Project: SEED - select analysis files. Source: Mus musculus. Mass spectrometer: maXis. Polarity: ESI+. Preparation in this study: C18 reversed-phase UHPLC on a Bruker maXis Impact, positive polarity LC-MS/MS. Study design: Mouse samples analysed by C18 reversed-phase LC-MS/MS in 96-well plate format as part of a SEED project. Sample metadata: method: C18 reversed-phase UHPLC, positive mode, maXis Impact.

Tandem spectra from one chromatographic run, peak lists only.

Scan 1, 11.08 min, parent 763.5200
strong (>30%): 226.9563 763.5177
medium (5-30%): 81.0329 87.0451 90.9784 158.9663 200.1266 203.1296 216.9274 229.1463 352.9045 365.2286 727.4871
weak (<5%): 117.0939 157.1262 218.9227 341.2036 359.2068 394.2497 475.2948 533.3329 713.4717 744.5045 744.8563 748.1719 748.8491 749.1933

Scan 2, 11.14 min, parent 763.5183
strong (>30%): 87.0448 226.9536 763.5219
medium (5-30%): 99.0822 158.9681 200.1283 203.1323 216.9284 352.9013 417.2522 533.3357 591.3889 727.4796 727.9678
weak (<5%): 258.1693 261.1729 316.2108 341.2014 510.3432 748.5069 761.5403

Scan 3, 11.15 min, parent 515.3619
strong (>30%): 515.3612
medium (5-30%): 158.9685 226.9581
weak (<5%): 90.9781 106.9508 469.3256

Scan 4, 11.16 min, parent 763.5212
strong (>30%): 87.0458 763.5197
medium (5-30%): 200.1257 203.1290 216.9277 226.9549 229.1477 233.1742 261.1753 727.9752
weak (<5%): 90.9787 145.0878 158.9661 175.1375 218.9215 287.1888 327.2068 352.9038 423.2729 533.3319 539.3428 744.1676 748.5314 748.8623

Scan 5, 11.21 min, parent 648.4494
strong (>30%): 648.4505
medium (5-30%): 389.2565 409.2739 438.2945 505.3374 621.4279
weak (<5%): 87.0442 90.9779 117.0907 186.1288 200.1259 226.9566 233.1785 313.2025 371.2426 409.7822 438.7982 447.2990 448.3007 467.3118 467.8230 496.3391 496.8374 525.3638 563.3852 564.3886 646.4305 646.9349

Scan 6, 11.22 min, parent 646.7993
strong (>30%): 87.0445 90.9776 117.0930 157.1267 158.9706 175.1353 203.1289 216.9240 226.9561 313.2048 371.2418 380.2520 380.7526 389.2570 409.2719 417.2490 438.2910 447.2953 467.3112 467.8169 496.3340 505.3385 506.3466 563.3792 564.3870 621.4224 622.4275
medium (5-30%): 497.3454

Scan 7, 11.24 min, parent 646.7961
strong (>30%): 87.0442 158.9674 175.1358 186.1284 226.9554 389.2545 409.2734 438.2940 438.7907 447.2989 467.3162 496.3380 505.3354 554.3801 563.3834 621.4221 632.0883 632.4302
medium (5-30%): 99.0839 108.0888 117.0926 216.9247 233.1785 448.3007 496.8374 525.3549 525.8634 622.4265

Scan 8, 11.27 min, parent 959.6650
strong (>30%): 309.2826 959.6541
medium (5-30%): 87.0442 200.1226 226.9578 265.2572 283.2666 310.2871 311.2877 420.8874 877.5998 935.3287 956.0073 956.3381 956.6801 957.1631 957.3487 957.6817
weak (<5%): 109.1030 135.1169 175.1351 203.1329 216.9273 229.1458 233.1802 261.1722 955.6524 956.9965

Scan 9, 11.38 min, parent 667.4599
strong (>30%): 226.9541 667.4564
medium (5-30%): 87.0456 90.9752 117.0940 158.9666 175.1361 227.9608 233.1787 389.2576 646.4347 648.4498
weak (<5%): 145.0874 200.9507 203.1296 311.2943 313.2064 409.2685 496.3329 505.3383 525.3643 563.3848 648.1127

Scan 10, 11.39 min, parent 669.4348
strong (>30%): 226.9552 666.7792 667.1132 667.4581 667.7929 669.4395
medium (5-30%): 90.9787 158.9690 438.2986 648.1229
weak (<5%): 87.0437 227.9620 362.9282 409.7744 467.3183 646.4291 648.4458 665.4606 666.6545

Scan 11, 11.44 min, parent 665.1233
strong (>30%): 87.0449 226.9550
medium (5-30%): 90.9771 117.0926 158.9665 175.1361 200.1261 203.1257 233.1788 341.1990 371.2426 389.2520 409.2731 438.2905 438.7908 447.2959 467.3087 467.8127 475.2834 505.3412 525.3564 563.3842 621.4225 651.7664 663.4291

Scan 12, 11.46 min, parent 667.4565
strong (>30%): 667.4578
medium (5-30%): 87.0457 158.9673 226.9549 447.3014 651.7713
weak (<5%): 90.9775 117.0938 203.1300 351.2339 362.9297 389.2538 423.2842 438.2948 467.3122 496.3462 496.8361 505.3334 563.3884 621.4245 651.4352

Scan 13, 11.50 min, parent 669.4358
strong (>30%): 666.7772 667.1118 667.4575 667.7956
medium (5-30%): 158.9675 226.9548 669.4369
weak (<5%): 409.2681 467.3237 505.3424 563.3809 651.4371

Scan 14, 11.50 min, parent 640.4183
strong (>30%): 640.4142
medium (5-30%): 87.0453 158.9649 283.2679 617.4080 638.4613

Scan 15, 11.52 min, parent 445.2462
strong (>30%): 399.2404 445.2446
medium (5-30%): 90.9768 158.9675 226.9557 400.2418 443.3325

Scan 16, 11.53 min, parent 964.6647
strong (>30%): 309.2828 964.6718
medium (5-30%): 226.9557 265.2586 283.2658 310.2830 960.6505 961.1603
weak (<5%): 95.0871 218.9250 247.2435 284.2715 311.2907 352.8969 420.8802 430.9136 940.9844 941.3223 941.6458 962.7019 963.0278

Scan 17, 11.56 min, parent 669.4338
strong (>30%): 667.4603 667.7947
medium (5-30%): 226.9546 666.7771 667.1092 669.4347
weak (<5%): 87.0453 158.9663 389.2557 438.2915 447.2929 505.3397 563.3820 621.4198

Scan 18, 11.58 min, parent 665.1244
strong (>30%): 158.9657 226.9540 409.2702 438.2925 447.2970 495.2682
medium (5-30%): 87.0452 90.9780 99.0803 117.0916 157.1062 215.1480 351.2321 380.2509 389.2535 438.7929 467.3153 467.8163 496.3370 505.3404 525.3506 551.3331 554.8676 563.3790 607.3905 621.4294 622.4220 663.4562

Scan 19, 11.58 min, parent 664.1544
strong (>30%): 158.9682 226.9549 447.2965 467.3140 495.2689 621.4206
medium (5-30%): 87.0455 90.9784 117.0937 175.1364 313.2005 320.8658 331.2124 371.2471 380.2545 380.7520 389.2572 409.2758 438.2954 439.2075 496.3356 505.3368 525.3536 551.3317 554.3817 563.3782 622.4183 661.4651

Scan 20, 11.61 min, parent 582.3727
strong (>30%): 282.2827 299.3084 537.5370 582.3728
medium (5-30%): 90.9796 158.9657 226.9552 243.9419 281.3001 283.2867 284.2897 300.3113 538.5445 559.3780
weak (<5%): 174.9386 175.0346 299.2619

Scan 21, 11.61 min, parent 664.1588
strong (>30%): 158.9671 226.9551 389.2545 438.2902
medium (5-30%): 87.0458 90.9775 117.0922 175.1333 203.1304 261.1766 313.2013 331.2076 380.2506 380.7498 409.2734 438.7903 439.2112 447.2966 467.3148 467.8165 468.3182 496.3376 496.8366 505.3300 563.3792 621.4239 661.4555 662.4293

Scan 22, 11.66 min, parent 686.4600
strong (>30%): 686.4584
medium (5-30%): 87.0451 200.1247 226.9551 667.4575 667.7944 668.1304 683.4487
weak (<5%): 117.0909 158.9648 175.1355 216.9247 233.1790 417.2545 671.1223 683.9515 684.4579 684.9562

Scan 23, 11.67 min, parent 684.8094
strong (>30%): 87.0433 99.0819 117.0921 133.0865 158.9668 200.1224 216.9262 226.9539 341.1941 417.2484 533.3337 670.7786
medium (5-30%): 145.0855 157.1282 203.1310 255.1592 261.1677 438.2979 452.2944

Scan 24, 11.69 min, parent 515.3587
strong (>30%): 515.3576
medium (5-30%): 90.9772 158.9663 175.0343 226.9535 243.9439 469.3211
weak (<5%): 473.2786

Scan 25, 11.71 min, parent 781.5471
strong (>30%): 87.0450 158.9660 203.1287 261.1718 779.5222
medium (5-30%): 81.0326 115.0756 200.1252 226.9530 229.1462 767.5238 778.1950 778.4881 779.8568 781.5473

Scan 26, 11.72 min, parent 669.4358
strong (>30%): 226.9545 667.4568 667.7955 669.4342
medium (5-30%): 87.0450 90.9762 158.9660 380.2474 666.7755 667.1087
weak (<5%): 362.9366 389.2527 496.3313 667.0533 667.2614 667.6733

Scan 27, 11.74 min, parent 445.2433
strong (>30%): 445.2441
medium (5-30%): 90.9767 158.9654 341.2006 399.2423 400.2379 443.3376

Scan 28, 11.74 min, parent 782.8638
strong (>30%): 87.0455 782.8627
medium (5-30%): 88.0482 117.0943 145.0887 200.1212 203.1310 226.9529 229.1439 243.9437 258.1680 261.1709 287.1861 319.2158 341.1975 394.2636 417.2550 475.2873 533.3312 763.5245 764.1989 779.5153 779.8680 780.1879 780.5240
weak (<5%): 158.9678 423.2679 457.2859

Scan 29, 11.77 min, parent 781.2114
strong (>30%): 87.0458 145.0875 158.9661 175.1344 200.1238 203.1309 226.9551 261.1750 452.2906 759.1561 767.5279 779.5208
medium (5-30%): 81.0327 117.0902 216.9262 229.1456 233.1834 306.9005 417.2471 649.4063 684.9554 767.8594

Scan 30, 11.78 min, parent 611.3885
strong (>30%): 611.3920
medium (5-30%): 87.0438 90.9790 158.9671 200.9563 226.9533 588.3885 588.8851 609.3599 609.5042
